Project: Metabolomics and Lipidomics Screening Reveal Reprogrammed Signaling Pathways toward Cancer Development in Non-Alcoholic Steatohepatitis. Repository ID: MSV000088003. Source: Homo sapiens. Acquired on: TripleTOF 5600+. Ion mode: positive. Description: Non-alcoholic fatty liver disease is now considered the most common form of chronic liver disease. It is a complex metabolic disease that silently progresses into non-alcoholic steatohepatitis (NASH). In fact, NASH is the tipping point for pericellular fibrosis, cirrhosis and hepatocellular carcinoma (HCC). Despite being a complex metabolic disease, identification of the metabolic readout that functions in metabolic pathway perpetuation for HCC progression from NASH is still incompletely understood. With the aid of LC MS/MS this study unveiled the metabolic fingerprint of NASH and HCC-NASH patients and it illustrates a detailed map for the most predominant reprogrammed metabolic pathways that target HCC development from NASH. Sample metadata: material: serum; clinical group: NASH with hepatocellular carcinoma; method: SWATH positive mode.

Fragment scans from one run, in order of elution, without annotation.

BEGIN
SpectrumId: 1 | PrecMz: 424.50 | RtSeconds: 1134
mass/charge & I(rel) \\
85.027 & 419 \\
112.895 & 154 \\
227.199 & 134 \\
249.182 & 187 \\
299.162 & 123 \\
323.258 & 127 \\
357.280 & 162 \\
371.257 & 169 \\
383.298 & 165 \\
385.307 & 126 \\
389.266 & 386 \\
390.272 & 140 \\
393.314 & 196 \\
395.314 & 138 \\
399.246 & 605 \\
400.248 & 285 \\
400.341 & 999 \\
401.220 & 133 \\
401.338 & 660 \\
403.221 & 186 \\
403.316 & 294 \\
405.289 & 186 \\
407.165 & 132 \\
407.281 & 317 \\
408.285 & 404 \\
409.296 & 297 \\
410.309 & 194 \\
411.255 & 392 \\
413.276 & 148 \\
414.289 & 134 \\
416.283 & 127 \\
417.306 & 169 \\
419.221 & 172 \\
419.319 & 149 \\
420.316 & 246 \\
421.228 & 445 \\
END

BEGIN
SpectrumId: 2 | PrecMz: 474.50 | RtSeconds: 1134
mass/charge & I(rel) \\
184.073 & 739 \\
195.066 & 353 \\
241.071 & 834 \\
297.135 & 755 \\
341.020 & 834 \\
369.194 & 392 \\
371.211 & 875 \\
401.302 & 379 \\
403.322 & 599 \\
409.320 & 391 \\
411.330 & 391 \\
417.305 & 395 \\
419.324 & 446 \\
429.090 & 567 \\
429.332 & 473 \\
433.326 & 417 \\
445.122 & 999 \\
445.329 & 791 \\
446.129 & 386 \\
446.340 & 364 \\
447.126 & 416 \\
447.351 & 564 \\
451.345 & 418 \\
452.325 & 477 \\
457.286 & 623 \\
458.308 & 368 \\
459.326 & 731 \\
461.326 & 859 \\
463.342 & 649 \\
465.260 & 735 \\
465.360 & 409 \\
466.258 & 363 \\
467.266 & 874 \\
469.275 & 372 \\
END

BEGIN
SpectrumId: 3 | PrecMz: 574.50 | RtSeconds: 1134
mass/charge & I(rel) \\
57.034 & 186 \\
99.079 & 236 \\
157.122 & 999 \\
175.133 & 180 \\
184.073 & 198 \\
215.162 & 325 \\
273.211 & 220 \\
279.230 & 202 \\
341.303 & 338 \\
517.399 & 190 \\
550.627 & 648 \\
551.630 & 261 \\
553.324 & 366 \\
554.334 & 256 \\
555.360 & 180 \\
557.328 & 267 \\
557.401 & 181 \\
559.364 & 332 \\
559.476 & 523 \\
560.302 & 350 \\
560.472 & 250 \\
561.314 & 269 \\
561.486 & 316 \\
562.319 & 252 \\
562.491 & 199 \\
563.327 & 369 \\
564.429 & 275 \\
565.327 & 535 \\
566.333 & 211 \\
568.384 & 281 \\
569.317 & 507 \\
569.427 & 265 \\
570.338 & 265 \\
570.451 & 194 \\
571.335 & 283 \\
572.363 & 212 \\
END

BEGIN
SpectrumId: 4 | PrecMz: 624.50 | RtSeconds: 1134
mass/charge & I(rel) \\
221.088 & 61 \\
341.307 & 116 \\
355.071 & 209 \\
356.077 & 62 \\
357.071 & 58 \\
583.331 & 132 \\
600.456 & 183 \\
601.358 & 78 \\
601.466 & 57 \\
603.415 & 173 \\
604.349 & 48 \\
604.414 & 69 \\
605.353 & 103 \\
605.449 & 50 \\
606.341 & 50 \\
608.390 & 59 \\
609.377 & 58 \\
609.443 & 64 \\
610.190 & 470 \\
611.187 & 280 \\
612.182 & 221 \\
612.425 & 53 \\
613.182 & 107 \\
613.337 & 47 \\
613.420 & 63 \\
614.193 & 102 \\
614.341 & 45 \\
615.444 & 215 \\
616.177 & 120 \\
616.446 & 77 \\
617.448 & 117 \\
618.414 & 52 \\
619.384 & 999 \\
619.480 & 112 \\
620.390 & 542 \\
621.382 & 285 \\
END

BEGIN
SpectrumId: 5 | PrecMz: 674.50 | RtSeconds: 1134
mass/charge & I(rel) \\
112.892 & 260 \\
133.084 & 221 \\
184.069 & 999 \\
227.198 & 567 \\
341.010 & 403 \\
429.082 & 471 \\
430.083 & 307 \\
616.174 & 367 \\
637.408 & 396 \\
651.411 & 512 \\
652.434 & 647 \\
653.362 & 289 \\
653.425 & 524 \\
654.127 & 233 \\
654.449 & 949 \\
655.114 & 310 \\
655.348 & 513 \\
657.358 & 550 \\
657.459 & 267 \\
659.408 & 380 \\
660.434 & 393 \\
661.419 & 291 \\
663.318 & 269 \\
663.423 & 313 \\
664.287 & 236 \\
664.453 & 415 \\
665.412 & 550 \\
667.391 & 337 \\
670.163 & 281 \\
672.318 & 269 \\
672.448 & 237 \\
END

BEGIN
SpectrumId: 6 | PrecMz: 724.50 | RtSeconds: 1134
mass/charge & I(rel) \\
184.075 & 973 \\
227.201 & 89 \\
417.128 & 65 \\
467.372 & 61 \\
668.458 & 76 \\
682.449 & 65 \\
683.463 & 74 \\
700.490 & 72 \\
701.560 & 126 \\
702.396 & 87 \\
702.575 & 91 \\
703.431 & 116 \\
703.579 & 999 \\
704.405 & 90 \\
704.581 & 622 \\
705.585 & 136 \\
706.584 & 78 \\
707.456 & 90 \\
708.503 & 146 \\
709.463 & 133 \\
710.434 & 72 \\
711.347 & 73 \\
711.505 & 88 \\
713.486 & 97 \\
716.387 & 82 \\
716.497 & 61 \\
717.559 & 67 \\
718.532 & 97 \\
718.579 & 64 \\
719.396 & 285 \\
719.538 & 70 \\
720.412 & 202 \\
721.401 & 162 \\
END

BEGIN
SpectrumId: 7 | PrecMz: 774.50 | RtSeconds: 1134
mass/charge & I(rel) \\
184.072 & 999 \\
227.196 & 183 \\
437.212 & 174 \\
750.423 & 324 \\
752.514 & 402 \\
754.428 & 227 \\
755.464 & 177 \\
756.543 & 617 \\
757.558 & 318 \\
758.228 & 468 \\
758.506 & 202 \\
758.565 & 168 \\
759.207 & 477 \\
759.568 & 185 \\
760.222 & 266 \\
760.557 & 299 \\
761.362 & 221 \\
762.204 & 203 \\
763.421 & 794 \\
764.425 & 390 \\
764.514 & 221 \\
765.360 & 266 \\
766.416 & 267 \\
766.525 & 336 \\
766.610 & 211 \\
767.480 & 169 \\
767.545 & 169 \\
768.502 & 284 \\
770.477 & 196 \\
771.456 & 240 \\
772.485 & 187 \\
END

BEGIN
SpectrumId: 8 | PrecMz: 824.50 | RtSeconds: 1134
mass/charge & I(rel) \\
184.072 & 235 \\
332.345 & 345 \\
437.202 & 320 \\
520.367 & 208 \\
551.478 & 227 \\
564.492 & 194 \\
566.502 & 194 \\
695.280 & 214 \\
802.514 & 344 \\
802.602 & 420 \\
803.584 & 346 \\
804.531 & 201 \\
804.651 & 217 \\
805.523 & 345 \\
806.540 & 261 \\
806.579 & 494 \\
807.462 & 999 \\
807.571 & 217 \\
808.481 & 318 \\
809.506 & 391 \\
810.551 & 202 \\
811.469 & 595 \\
812.482 & 276 \\
812.590 & 292 \\
813.377 & 391 \\
813.474 & 231 \\
815.507 & 290 \\
816.562 & 350 \\
816.702 & 318 \\
817.450 & 203 \\
818.508 & 598 \\
818.589 & 378 \\
819.547 & 728 \\
820.502 & 335 \\
821.512 & 306 \\
821.617 & 232 \\
END

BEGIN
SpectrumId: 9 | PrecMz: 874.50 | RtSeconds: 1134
mass/charge & I(rel) \\
551.501 & 220 \\
558.474 & 222 \\
577.519 & 298 \\
579.537 & 289 \\
600.469 & 212 \\
605.542 & 165 \\
606.465 & 202 \\
618.452 & 187 \\
632.398 & 199 \\
676.387 & 156 \\
732.328 & 161 \\
734.349 & 173 \\
777.499 & 157 \\
850.562 & 174 \\
851.496 & 264 \\
851.819 & 240 \\
852.486 & 329 \\
852.776 & 174 \\
853.534 & 349 \\
854.530 & 501 \\
855.516 & 999 \\
856.535 & 374 \\
857.523 & 792 \\
859.578 & 175 \\
861.505 & 286 \\
862.449 & 241 \\
862.604 & 519 \\
863.602 & 463 \\
864.594 & 475 \\
865.628 & 166 \\
868.556 & 176 \\
871.557 & 308 \\
END

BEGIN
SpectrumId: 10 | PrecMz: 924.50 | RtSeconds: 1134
mass/charge & I(rel) \\
561.378 & 349 \\
676.416 & 481 \\
692.357 & 561 \\
694.346 & 535 \\
696.341 & 489 \\
750.354 & 454 \\
752.370 & 611 \\
754.352 & 709 \\
768.313 & 357 \\
794.341 & 363 \\
810.286 & 368 \\
822.294 & 370 \\
841.338 & 374 \\
854.332 & 377 \\
858.339 & 431 \\
890.225 & 384 \\
900.544 & 442 \\
900.718 & 753 \\
901.551 & 999 \\
902.902 & 498 \\
903.457 & 529 \\
904.531 & 559 \\
905.461 & 753 \\
906.249 & 531 \\
906.446 & 831 \\
908.250 & 447 \\
908.625 & 531 \\
909.636 & 500 \\
912.539 & 500 \\
912.709 & 445 \\
916.525 & 501 \\
917.546 & 422 \\
919.559 & 502 \\
921.489 & 504 \\
922.024 & 986 \\
922.557 & 507 \\
END

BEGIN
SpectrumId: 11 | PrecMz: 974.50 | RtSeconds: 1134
mass/charge & I(rel) \\
320.716 & 428 \\
544.528 & 529 \\
616.176 & 648 \\
634.404 & 537 \\
677.252 & 466 \\
678.414 & 466 \\
692.377 & 439 \\
694.369 & 598 \\
806.944 & 508 \\
838.350 & 617 \\
860.265 & 417 \\
902.189 & 640 \\
932.169 & 506 \\
932.462 & 651 \\
950.784 & 584 \\
953.721 & 442 \\
957.231 & 554 \\
957.568 & 516 \\
959.594 & 440 \\
960.143 & 555 \\
960.503 & 741 \\
962.131 & 852 \\
962.970 & 441 \\
964.482 & 441 \\
964.596 & 778 \\
965.164 & 588 \\
965.541 & 665 \\
967.548 & 442 \\
967.665 & 663 \\
968.590 & 557 \\
969.091 & 663 \\
969.654 & 663 \\
970.598 & 631 \\
972.133 & 999 \\
972.641 & 592 \\
END

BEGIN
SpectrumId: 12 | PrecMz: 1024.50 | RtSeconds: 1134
mass/charge & I(rel) \\
112.895 & 222 \\
260.758 & 149 \\
534.328 & 320 \\
692.378 & 182 \\
708.355 & 246 \\
741.529 & 189 \\
750.330 & 190 \\
758.301 & 254 \\
942.203 & 213 \\
944.216 & 213 \\
1001.646 & 658 \\
1002.088 & 219 \\
1002.334 & 292 \\
1002.634 & 219 \\
1003.166 & 658 \\
1003.698 & 219 \\
1003.855 & 292 \\
1004.320 & 293 \\
1004.432 & 220 \\
1006.667 & 293 \\
1007.516 & 220 \\
1007.630 & 999 \\
1008.622 & 404 \\
1009.721 & 440 \\
1011.555 & 666 \\
1011.919 & 294 \\
1012.680 & 367 \\
1013.498 & 294 \\
1013.597 & 294 \\
1016.481 & 589 \\
1018.256 & 221 \\
1019.157 & 221 \\
1019.531 & 663 \\
1019.635 & 223 \\
1020.497 & 558 \\
1022.957 & 221 \\
END

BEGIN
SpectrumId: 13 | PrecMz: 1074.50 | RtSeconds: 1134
mass/charge & I(rel) \\
112.893 & 272 \\
660.449 & 217 \\
932.186 & 258 \\
940.245 & 388 \\
978.124 & 462 \\
994.098 & 266 \\
1050.727 & 517 \\
1051.624 & 999 \\
1051.737 & 274 \\
1052.598 & 616 \\
1052.760 & 274 \\
1053.629 & 344 \\
1054.617 & 548 \\
1056.641 & 549 \\
1057.706 & 275 \\
1058.808 & 275 \\
1060.767 & 275 \\
1061.679 & 799 \\
1064.723 & 312 \\
1065.254 & 276 \\
1065.463 & 344 \\
1067.607 & 276 \\
1068.573 & 621 \\
1068.743 & 207 \\
1070.376 & 276 \\
1070.586 & 276 \\
1070.817 & 483 \\
1072.421 & 207 \\
1072.546 & 346 \\
1072.663 & 314 \\
1072.733 & 314 \\
END

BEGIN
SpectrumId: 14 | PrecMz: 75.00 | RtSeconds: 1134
mass/charge & I(rel) \\
53.000 & 74 \\
53.036 & 30 \\
55.054 & 27 \\
56.049 & 27 \\
58.029 & 21 \\
58.068 & 22 \\
59.047 & 999 \\
60.042 & 57 \\
60.079 & 57 \\
61.029 & 105 \\
65.036 & 22 \\
67.052 & 11 \\
69.043 & 216 \\
70.064 & 23 \\
72.042 & 35 \\
72.086 & 24 \\
73.062 & 20 \\
END

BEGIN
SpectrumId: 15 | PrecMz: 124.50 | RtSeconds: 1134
mass/charge & I(rel) \\
51.023 & 37 \\
55.053 & 95 \\
57.063 & 82 \\
58.028 & 38 \\
58.065 & 819 \\
59.048 & 473 \\
59.073 & 121 \\
65.040 & 190 \\
67.052 & 97 \\
70.066 & 40 \\
72.078 & 122 \\
73.063 & 211 \\
77.039 & 73 \\
78.036 & 42 \\
79.051 & 64 \\
84.083 & 36 \\
91.052 & 141 \\
92.051 & 73 \\
93.057 & 108 \\
95.087 & 39 \\
96.074 & 51 \\
100.077 & 40 \\
103.053 & 52 \\
105.067 & 49 \\
106.068 & 65 \\
107.072 & 140 \\
108.075 & 70 \\
109.011 & 50 \\
115.057 & 85 \\
118.086 & 999 \\
119.088 & 118 \\
120.079 & 87 \\
121.033 & 175 \\
121.091 & 118 \\
122.030 & 52 \\
122.092 & 159 \\
END

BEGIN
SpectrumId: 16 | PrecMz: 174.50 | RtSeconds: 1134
mass/charge & I(rel) \\
57.069 & 61 \\
73.065 & 81 \\
77.036 & 104 \\
81.067 & 83 \\
89.058 & 73 \\
91.052 & 129 \\
93.062 & 86 \\
95.083 & 64 \\
102.090 & 148 \\
105.031 & 113 \\
105.069 & 104 \\
107.049 & 125 \\
115.051 & 90 \\
130.065 & 72 \\
133.064 & 80 \\
133.098 & 70 \\
135.044 & 344 \\
135.101 & 151 \\
142.074 & 89 \\
143.082 & 70 \\
149.023 & 436 \\
156.085 & 104 \\
157.080 & 149 \\
158.097 & 88 \\
158.152 & 999 \\
159.102 & 79 \\
159.160 & 73 \\
161.095 & 91 \\
162.111 & 147 \\
163.036 & 125 \\
163.128 & 77 \\
165.075 & 107 \\
167.069 & 78 \\
170.091 & 161 \\
171.148 & 110 \\
172.098 & 91 \\
END

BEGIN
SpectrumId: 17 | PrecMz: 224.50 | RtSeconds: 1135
mass/charge & I(rel) \\
55.055 & 157 \\
57.071 & 126 \\
69.071 & 215 \\
73.064 & 133 \\
79.053 & 155 \\
91.054 & 156 \\
93.070 & 154 \\
111.119 & 162 \\
112.896 & 157 \\
117.072 & 127 \\
119.085 & 174 \\
121.031 & 134 \\
121.065 & 138 \\
121.100 & 155 \\
129.070 & 138 \\
131.093 & 169 \\
141.003 & 158 \\
145.102 & 137 \\
149.025 & 999 \\
159.068 & 435 \\
161.096 & 154 \\
163.042 & 121 \\
165.055 & 161 \\
173.083 & 130 \\
177.054 & 156 \\
204.135 & 229 \\
205.159 & 783 \\
206.162 & 152 \\
207.121 & 153 \\
207.169 & 290 \\
214.265 & 139 \\
217.109 & 291 \\
219.176 & 337 \\
220.185 & 304 \\
221.152 & 151 \\
222.116 & 147 \\
END

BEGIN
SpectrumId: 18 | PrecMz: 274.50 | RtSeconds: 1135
mass/charge & I(rel) \\
57.070 & 41 \\
107.085 & 15 \\
111.044 & 25 \\
112.895 & 18 \\
121.028 & 39 \\
121.098 & 14 \\
129.054 & 60 \\
133.101 & 15 \\
135.116 & 19 \\
137.131 & 16 \\
147.118 & 24 \\
149.023 & 999 \\
150.027 & 100 \\
151.029 & 19 \\
161.098 & 20 \\
185.121 & 51 \\
201.045 & 26 \\
203.134 & 29 \\
205.088 & 78 \\
219.019 & 17 \\
237.151 & 13 \\
249.194 & 14 \\
251.197 & 20 \\
253.221 & 14 \\
254.231 & 26 \\
255.179 & 15 \\
255.222 & 18 \\
256.266 & 15 \\
256.298 & 104 \\
259.196 & 38 \\
261.229 & 16 \\
263.152 & 18 \\
269.245 & 26 \\
270.274 & 23 \\
270.316 & 32 \\
271.290 & 16 \\
END

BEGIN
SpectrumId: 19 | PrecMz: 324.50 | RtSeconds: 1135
mass/charge & I(rel) \\
58.065 & 125 \\
59.055 & 38 \\
67.055 & 38 \\
69.070 & 40 \\
91.054 & 527 \\
92.058 & 38 \\
105.033 & 67 \\
112.895 & 63 \\
113.058 & 48 \\
114.893 & 49 \\
119.086 & 37 \\
131.083 & 44 \\
147.080 & 189 \\
163.076 & 317 \\
199.168 & 42 \\
240.269 & 999 \\
241.272 & 128 \\
262.764 & 38 \\
275.169 & 43 \\
277.218 & 39 \\
279.236 & 45 \\
291.244 & 57 \\
293.189 & 37 \\
295.231 & 64 \\
296.230 & 38 \\
301.143 & 45 \\
301.253 & 45 \\
304.302 & 265 \\
305.255 & 68 \\
305.308 & 60 \\
307.260 & 60 \\
308.274 & 54 \\
313.240 & 148 \\
314.232 & 54 \\
317.112 & 66 \\
318.268 & 45 \\
END

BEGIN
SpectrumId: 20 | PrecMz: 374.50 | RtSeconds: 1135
mass/charge & I(rel) \\
57.071 & 80 \\
85.029 & 102 \\
101.096 & 70 \\
105.033 & 106 \\
129.054 & 120 \\
147.076 & 95 \\
149.023 & 310 \\
163.075 & 999 \\
164.079 & 88 \\
195.135 & 70 \\
199.073 & 432 \\
199.152 & 74 \\
221.155 & 65 \\
257.073 & 84 \\
266.996 & 70 \\
299.161 & 580 \\
300.161 & 71 \\
305.249 & 103 \\
329.248 & 200 \\
335.295 & 165 \\
341.267 & 132 \\
343.158 & 88 \\
347.261 & 123 \\
349.292 & 82 \\
351.197 & 189 \\
351.270 & 104 \\
355.073 & 150 \\
355.282 & 137 \\
356.285 & 72 \\
361.228 & 90 \\
363.124 & 88 \\
363.251 & 93 \\
365.146 & 268 \\
365.272 & 108 \\
366.329 & 75 \\
371.112 & 67 \\
END

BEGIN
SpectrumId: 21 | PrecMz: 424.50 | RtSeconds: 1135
mass/charge & I(rel) \\
85.029 & 666 \\
133.092 & 130 \\
199.073 & 138 \\
223.171 & 133 \\
227.204 & 192 \\
249.187 & 172 \\
297.136 & 133 \\
353.250 & 160 \\
355.261 & 139 \\
367.289 & 124 \\
375.290 & 132 \\
385.308 & 138 \\
389.273 & 621 \\
390.273 & 143 \\
399.248 & 584 \\
400.256 & 265 \\
400.343 & 999 \\
401.245 & 249 \\
401.347 & 628 \\
403.321 & 145 \\
404.234 & 182 \\
405.315 & 168 \\
407.278 & 626 \\
408.286 & 515 \\
409.293 & 401 \\
411.252 & 330 \\
411.326 & 131 \\
413.252 & 165 \\
414.311 & 135 \\
415.253 & 170 \\
416.266 & 151 \\
417.317 & 344 \\
418.297 & 121 \\
419.315 & 205 \\
421.233 & 417 \\
421.328 & 144 \\
END

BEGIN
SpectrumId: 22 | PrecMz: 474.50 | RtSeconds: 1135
mass/charge & I(rel) \\
184.076 & 494 \\
241.070 & 390 \\
279.233 & 300 \\
297.137 & 343 \\
341.022 & 663 \\
369.195 & 327 \\
371.209 & 642 \\
401.326 & 292 \\
403.321 & 272 \\
417.300 & 303 \\
419.321 & 402 \\
427.325 & 401 \\
429.092 & 508 \\
429.341 & 392 \\
435.311 & 283 \\
437.325 & 463 \\
443.317 & 317 \\
445.124 & 610 \\
445.329 & 549 \\
446.124 & 349 \\
447.347 & 510 \\
450.358 & 273 \\
451.360 & 397 \\
452.327 & 284 \\
453.335 & 279 \\
457.294 & 400 \\
458.309 & 280 \\
459.335 & 999 \\
461.324 & 861 \\
462.322 & 303 \\
463.344 & 445 \\
464.323 & 288 \\
465.257 & 494 \\
465.355 & 560 \\
467.259 & 601 \\
469.349 & 300 \\
END

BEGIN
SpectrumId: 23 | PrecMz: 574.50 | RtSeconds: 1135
mass/charge & I(rel) \\
57.033 & 241 \\
99.079 & 227 \\
117.089 & 132 \\
133.088 & 140 \\
157.121 & 999 \\
158.123 & 155 \\
175.133 & 188 \\
177.115 & 143 \\
184.076 & 142 \\
215.162 & 278 \\
227.201 & 336 \\
277.213 & 203 \\
305.265 & 147 \\
341.307 & 481 \\
389.307 & 172 \\
404.378 & 229 \\
497.357 & 135 \\
501.395 & 135 \\
512.393 & 229 \\
521.393 & 138 \\
535.391 & 250 \\
550.637 & 516 \\
551.387 & 252 \\
551.631 & 350 \\
559.390 & 136 \\
559.471 & 263 \\
560.473 & 215 \\
561.324 & 351 \\
561.497 & 248 \\
562.333 & 143 \\
563.453 & 143 \\
564.340 & 208 \\
565.332 & 199 \\
569.330 & 217 \\
570.466 & 144 \\
571.325 & 177 \\
END

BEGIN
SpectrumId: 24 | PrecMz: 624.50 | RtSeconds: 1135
mass/charge & I(rel) \\
221.084 & 65 \\
341.301 & 93 \\
355.069 & 219 \\
356.070 & 82 \\
358.066 & 44 \\
583.329 & 83 \\
600.448 & 92 \\
603.404 & 106 \\
604.407 & 73 \\
605.337 & 111 \\
607.363 & 59 \\
609.313 & 46 \\
609.413 & 40 \\
610.182 & 329 \\
610.424 & 91 \\
611.181 & 146 \\
611.357 & 57 \\
612.177 & 175 \\
612.412 & 58 \\
613.185 & 66 \\
613.330 & 65 \\
613.419 & 76 \\
614.195 & 49 \\
615.386 & 58 \\
615.437 & 61 \\
616.173 & 93 \\
616.441 & 79 \\
617.179 & 46 \\
617.446 & 97 \\
618.422 & 62 \\
619.381 & 999 \\
619.489 & 81 \\
620.387 & 450 \\
620.478 & 41 \\
621.379 & 240 \\
622.375 & 144 \\
END

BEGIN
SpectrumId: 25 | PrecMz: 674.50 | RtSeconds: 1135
mass/charge & I(rel) \\
184.073 & 867 \\
227.202 & 999 \\
341.021 & 546 \\
355.068 & 396 \\
429.087 & 558 \\
430.094 & 369 \\
616.177 & 506 \\
635.438 & 427 \\
639.389 & 432 \\
651.271 & 436 \\
651.350 & 385 \\
651.426 & 368 \\
652.426 & 991 \\
653.425 & 925 \\
654.120 & 504 \\
654.442 & 674 \\
656.449 & 692 \\
657.350 & 739 \\
658.406 & 371 \\
659.308 & 370 \\
659.400 & 928 \\
661.406 & 388 \\
663.433 & 728 \\
664.459 & 714 \\
665.452 & 474 \\
666.390 & 390 \\
667.339 & 831 \\
667.524 & 425 \\
668.262 & 472 \\
668.483 & 371 \\
672.474 & 733 \\
END

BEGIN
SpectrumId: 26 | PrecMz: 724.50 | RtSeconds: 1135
mass/charge & I(rel) \\
112.896 & 63 \\
184.075 & 957 \\
227.201 & 75 \\
668.489 & 66 \\
677.477 & 66 \\
701.448 & 85 \\
701.562 & 119 \\
702.550 & 140 \\
703.577 & 999 \\
704.385 & 86 \\
704.578 & 591 \\
705.492 & 128 \\
705.591 & 141 \\
706.563 & 76 \\
708.473 & 153 \\
709.375 & 60 \\
709.516 & 60 \\
711.553 & 94 \\
713.353 & 115 \\
714.337 & 64 \\
717.459 & 73 \\
717.550 & 103 \\
718.525 & 85 \\
719.406 & 233 \\
720.392 & 99 \\
720.433 & 112 \\
721.497 & 142 \\
722.398 & 103 \\
END

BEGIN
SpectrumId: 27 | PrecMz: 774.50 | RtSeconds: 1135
mass/charge & I(rel) \\
112.895 & 145 \\
184.073 & 822 \\
227.202 & 231 \\
437.208 & 232 \\
708.464 & 151 \\
751.460 & 200 \\
751.633 & 157 \\
752.514 & 470 \\
753.436 & 279 \\
753.510 & 401 \\
755.481 & 175 \\
755.547 & 157 \\
756.566 & 657 \\
757.555 & 463 \\
758.234 & 586 \\
758.569 & 384 \\
759.218 & 429 \\
759.368 & 166 \\
759.438 & 166 \\
759.560 & 332 \\
760.217 & 306 \\
760.479 & 262 \\
763.439 & 999 \\
764.427 & 606 \\
765.469 & 351 \\
767.536 & 316 \\
768.532 & 590 \\
769.306 & 210 \\
772.503 & 185 \\
END

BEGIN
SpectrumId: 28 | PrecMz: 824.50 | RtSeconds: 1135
mass/charge & I(rel) \\
184.075 & 386 \\
227.200 & 202 \\
332.329 & 213 \\
437.219 & 227 \\
802.536 & 282 \\
803.457 & 282 \\
804.617 & 202 \\
806.573 & 426 \\
807.449 & 999 \\
807.558 & 426 \\
808.445 & 355 \\
809.433 & 297 \\
810.473 & 226 \\
810.525 & 284 \\
811.504 & 703 \\
812.508 & 320 \\
813.373 & 477 \\
813.530 & 346 \\
814.377 & 428 \\
815.509 & 213 \\
815.569 & 239 \\
816.363 & 213 \\
816.546 & 251 \\
817.478 & 392 \\
817.579 & 286 \\
818.506 & 538 \\
819.528 & 454 \\
820.381 & 215 \\
820.526 & 311 \\
820.587 & 310 \\
821.518 & 323 \\
822.520 & 227 \\
END

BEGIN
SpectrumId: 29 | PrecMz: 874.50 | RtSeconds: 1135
mass/charge & I(rel) \\
602.456 & 284 \\
652.517 & 313 \\
677.238 & 301 \\
678.408 & 437 \\
682.404 & 268 \\
698.423 & 305 \\
714.378 & 275 \\
845.590 & 448 \\
851.339 & 337 \\
851.469 & 999 \\
852.478 & 622 \\
852.814 & 338 \\
853.485 & 529 \\
853.799 & 300 \\
854.535 & 320 \\
855.515 & 985 \\
856.525 & 813 \\
857.515 & 301 \\
858.549 & 301 \\
859.495 & 416 \\
860.393 & 301 \\
861.527 & 701 \\
862.622 & 490 \\
863.489 & 342 \\
863.611 & 665 \\
864.589 & 589 \\
866.602 & 267 \\
866.844 & 340 \\
867.470 & 322 \\
867.594 & 265 \\
868.528 & 287 \\
871.545 & 514 \\
872.562 & 439 \\
END

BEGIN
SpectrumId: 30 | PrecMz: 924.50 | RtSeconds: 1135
mass/charge & I(rel) \\
605.554 & 443 \\
627.538 & 509 \\
628.538 & 374 \\
676.423 & 470 \\
690.386 & 393 \\
694.377 & 674 \\
752.352 & 782 \\
768.330 & 499 \\
800.312 & 402 \\
812.293 & 513 \\
814.288 & 406 \\
826.270 & 454 \\
876.300 & 397 \\
900.552 & 564 \\
901.522 & 428 \\
904.603 & 406 \\
904.780 & 725 \\
906.270 & 473 \\
906.854 & 544 \\
908.661 & 475 \\
909.249 & 450 \\
909.343 & 455 \\
910.580 & 656 \\
911.513 & 838 \\
913.373 & 383 \\
915.526 & 363 \\
915.601 & 408 \\
917.362 & 451 \\
918.466 & 407 \\
918.620 & 999 \\
921.454 & 478 \\
921.529 & 950 \\
922.022 & 686 \\
922.246 & 500 \\
922.588 & 548 \\
922.640 & 636 \\
END

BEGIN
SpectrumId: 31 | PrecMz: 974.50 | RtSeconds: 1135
mass/charge & I(rel) \\
604.461 & 380 \\
690.377 & 297 \\
692.376 & 235 \\
694.368 & 322 \\
702.422 & 214 \\
710.352 & 259 \\
748.340 & 221 \\
846.237 & 235 \\
898.208 & 220 \\
900.206 & 243 \\
922.185 & 442 \\
932.134 & 522 \\
947.621 & 299 \\
951.565 & 726 \\
952.536 & 449 \\
952.752 & 399 \\
954.538 & 999 \\
956.134 & 226 \\
957.223 & 250 \\
958.200 & 303 \\
959.565 & 250 \\
960.181 & 352 \\
960.590 & 301 \\
962.121 & 729 \\
963.546 & 607 \\
966.607 & 607 \\
968.204 & 453 \\
969.624 & 403 \\
970.582 & 404 \\
971.630 & 302 \\
972.541 & 202 \\
972.735 & 353 \\
972.885 & 252 \\
END

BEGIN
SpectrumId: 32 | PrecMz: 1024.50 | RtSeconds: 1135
mass/charge & I(rel) \\
884.210 & 334 \\
956.175 & 278 \\
962.141 & 697 \\
964.104 & 349 \\
1001.477 & 355 \\
1002.747 & 711 \\
1002.943 & 284 \\
1003.334 & 323 \\
1003.520 & 968 \\
1004.093 & 427 \\
1004.599 & 427 \\
1004.912 & 285 \\
1005.315 & 997 \\
1005.494 & 641 \\
1006.677 & 539 \\
1007.430 & 285 \\
1007.562 & 499 \\
1008.073 & 285 \\
1008.579 & 357 \\
1008.673 & 395 \\
1008.829 & 357 \\
1009.564 & 999 \\
1010.130 & 500 \\
1010.678 & 642 \\
1011.697 & 429 \\
1012.429 & 286 \\
1012.591 & 643 \\
1013.518 & 643 \\
1014.093 & 286 \\
1014.515 & 500 \\
1014.634 & 433 \\
1016.086 & 573 \\
1016.694 & 286 \\
1018.577 & 573 \\
1020.913 & 646 \\
1022.556 & 359 \\
END

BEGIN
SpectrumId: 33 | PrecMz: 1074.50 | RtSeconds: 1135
mass/charge & I(rel) \\
112.893 & 164 \\
519.163 & 228 \\
940.182 & 430 \\
942.212 & 225 \\
946.270 & 286 \\
958.150 & 246 \\
994.181 & 167 \\
1050.627 & 645 \\
1051.566 & 215 \\
1051.642 & 261 \\
1052.613 & 999 \\
1052.789 & 325 \\
1053.091 & 215 \\
1053.702 & 410 \\
1054.568 & 215 \\
1055.549 & 215 \\
1055.606 & 151 \\
1056.121 & 195 \\
1056.348 & 172 \\
1056.681 & 172 \\
1056.862 & 172 \\
1057.434 & 281 \\
1059.560 & 607 \\
1061.675 & 521 \\
1063.110 & 260 \\
1063.575 & 649 \\
1064.797 & 390 \\
1067.221 & 433 \\
1068.017 & 173 \\
1068.541 & 263 \\
1070.042 & 434 \\
1070.867 & 174 \\
1071.523 & 523 \\
1071.595 & 174 \\
1072.520 & 263 \\
1072.834 & 174 \\
END

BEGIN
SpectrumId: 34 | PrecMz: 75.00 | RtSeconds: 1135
mass/charge & I(rel) \\
51.023 & 60 \\
53.002 & 61 \\
53.037 & 70 \\
55.051 & 19 \\
58.026 & 63 \\
58.064 & 45 \\
58.866 & 20 \\
59.048 & 999 \\
60.048 & 75 \\
60.082 & 13 \\
61.027 & 72 \\
65.037 & 34 \\
67.049 & 27 \\
68.048 & 10 \\
69.044 & 221 \\
70.063 & 42 \\
72.082 & 28 \\
73.064 & 14 \\
END

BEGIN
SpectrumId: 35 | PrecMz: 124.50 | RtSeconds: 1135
mass/charge & I(rel) \\
53.041 & 44 \\
55.056 & 74 \\
57.069 & 52 \\
58.029 & 40 \\
58.066 & 987 \\
59.049 & 519 \\
59.073 & 253 \\
61.028 & 42 \\
65.039 & 244 \\
67.051 & 37 \\
69.072 & 38 \\
70.064 & 38 \\
72.082 & 114 \\
73.064 & 234 \\
77.040 & 110 \\
79.054 & 125 \\
91.055 & 84 \\
92.052 & 70 \\
93.060 & 81 \\
106.066 & 63 \\
107.073 & 59 \\
108.081 & 123 \\
109.011 & 72 \\
109.073 & 119 \\
110.063 & 40 \\
111.084 & 52 \\
114.094 & 69 \\
115.055 & 45 \\
116.065 & 98 \\
118.087 & 999 \\
119.087 & 161 \\
120.042 & 50 \\
120.084 & 108 \\
121.032 & 135 \\
121.079 & 58 \\
122.097 & 240 \\
END

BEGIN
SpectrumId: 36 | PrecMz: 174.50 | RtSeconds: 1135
mass/charge & I(rel) \\
57.071 & 154 \\
65.039 & 133 \\
73.064 & 99 \\
77.040 & 140 \\
79.055 & 233 \\
91.055 & 111 \\
93.059 & 150 \\
102.093 & 132 \\
105.033 & 134 \\
105.070 & 238 \\
107.050 & 145 \\
112.897 & 129 \\
117.056 & 105 \\
121.072 & 123 \\
130.066 & 237 \\
132.077 & 101 \\
133.066 & 225 \\
134.065 & 113 \\
135.048 & 428 \\
135.101 & 231 \\
136.047 & 103 \\
141.071 & 219 \\
142.994 & 99 \\
149.025 & 384 \\
151.055 & 96 \\
152.149 & 101 \\
156.082 & 164 \\
157.090 & 159 \\
158.097 & 154 \\
158.154 & 999 \\
159.160 & 142 \\
162.109 & 228 \\
163.043 & 210 \\
165.101 & 113 \\
170.098 & 101 \\
171.097 & 127 \\
END

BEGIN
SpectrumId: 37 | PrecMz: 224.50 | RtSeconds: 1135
mass/charge & I(rel) \\
55.054 & 122 \\
57.070 & 138 \\
69.071 & 116 \\
73.066 & 153 \\
77.039 & 152 \\
81.068 & 100 \\
87.045 & 105 \\
91.054 & 181 \\
93.069 & 209 \\
95.086 & 144 \\
119.049 & 108 \\
121.029 & 164 \\
121.065 & 141 \\
129.071 & 149 \\
131.087 & 143 \\
133.102 & 134 \\
141.001 & 104 \\
145.101 & 248 \\
149.023 & 999 \\
158.027 & 139 \\
159.065 & 180 \\
165.054 & 172 \\
173.089 & 191 \\
177.055 & 171 \\
177.128 & 132 \\
203.146 & 128 \\
204.120 & 112 \\
205.159 & 595 \\
206.164 & 247 \\
207.167 & 176 \\
211.130 & 151 \\
214.089 & 128 \\
217.107 & 223 \\
219.174 & 202 \\
220.180 & 294 \\
221.158 & 122 \\
END

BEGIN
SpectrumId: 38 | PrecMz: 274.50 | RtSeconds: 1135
mass/charge & I(rel) \\
57.069 & 49 \\
95.085 & 13 \\
101.059 & 23 \\
111.043 & 28 \\
114.890 & 15 \\
119.086 & 19 \\
121.027 & 28 \\
121.100 & 15 \\
129.053 & 57 \\
133.096 & 14 \\
147.118 & 16 \\
149.022 & 999 \\
150.025 & 138 \\
151.027 & 14 \\
161.096 & 28 \\
175.106 & 16 \\
185.117 & 51 \\
197.121 & 17 \\
201.046 & 31 \\
203.105 & 22 \\
205.084 & 60 \\
206.088 & 17 \\
217.196 & 13 \\
221.115 & 20 \\
227.179 & 18 \\
251.199 & 20 \\
254.153 & 14 \\
256.300 & 136 \\
257.218 & 36 \\
257.305 & 26 \\
259.193 & 45 \\
262.183 & 15 \\
266.170 & 15 \\
269.212 & 19 \\
270.312 & 36 \\
271.224 & 14 \\
END

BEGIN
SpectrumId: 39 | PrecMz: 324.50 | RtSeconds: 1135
mass/charge & I(rel) \\
58.064 & 156 \\
67.053 & 36 \\
91.053 & 561 \\
112.893 & 78 \\
113.059 & 42 \\
131.086 & 47 \\
147.078 & 151 \\
163.075 & 211 \\
199.166 & 67 \\
233.194 & 40 \\
240.268 & 999 \\
241.112 & 48 \\
241.271 & 185 \\
245.225 & 46 \\
279.229 & 43 \\
281.246 & 46 \\
283.172 & 85 \\
291.241 & 60 \\
295.239 & 41 \\
301.141 & 53 \\
303.190 & 41 \\
304.301 & 210 \\
305.241 & 100 \\
305.304 & 84 \\
307.255 & 58 \\
309.131 & 39 \\
309.211 & 49 \\
311.120 & 37 \\
313.234 & 207 \\
314.340 & 46 \\
315.198 & 46 \\
317.114 & 63 \\
317.211 & 49 \\
319.287 & 36 \\
321.142 & 43 \\
321.241 & 71 \\
END

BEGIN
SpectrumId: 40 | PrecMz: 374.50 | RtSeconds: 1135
mass/charge & I(rel) \\
85.028 & 115 \\
105.032 & 152 \\
123.116 & 77 \\
129.054 & 101 \\
149.023 & 418 \\
163.075 & 999 \\
164.080 & 108 \\
167.035 & 82 \\
175.105 & 75 \\
199.072 & 363 \\
199.926 & 87 \\
227.202 & 78 \\
259.185 & 98 \\
299.162 & 460 \\
305.250 & 148 \\
317.273 & 92 \\
323.255 & 76 \\
329.254 & 116 \\
335.279 & 124 \\
341.270 & 142 \\
343.162 & 120 \\
347.257 & 188 \\
351.194 & 194 \\
352.313 & 107 \\
353.267 & 92 \\
355.084 & 95 \\
355.287 & 150 \\
356.296 & 78 \\
357.226 & 78 \\
363.260 & 78 \\
364.259 & 101 \\
365.139 & 189 \\
365.277 & 132 \\
366.284 & 94 \\
369.229 & 109 \\
371.265 & 119 \\
END
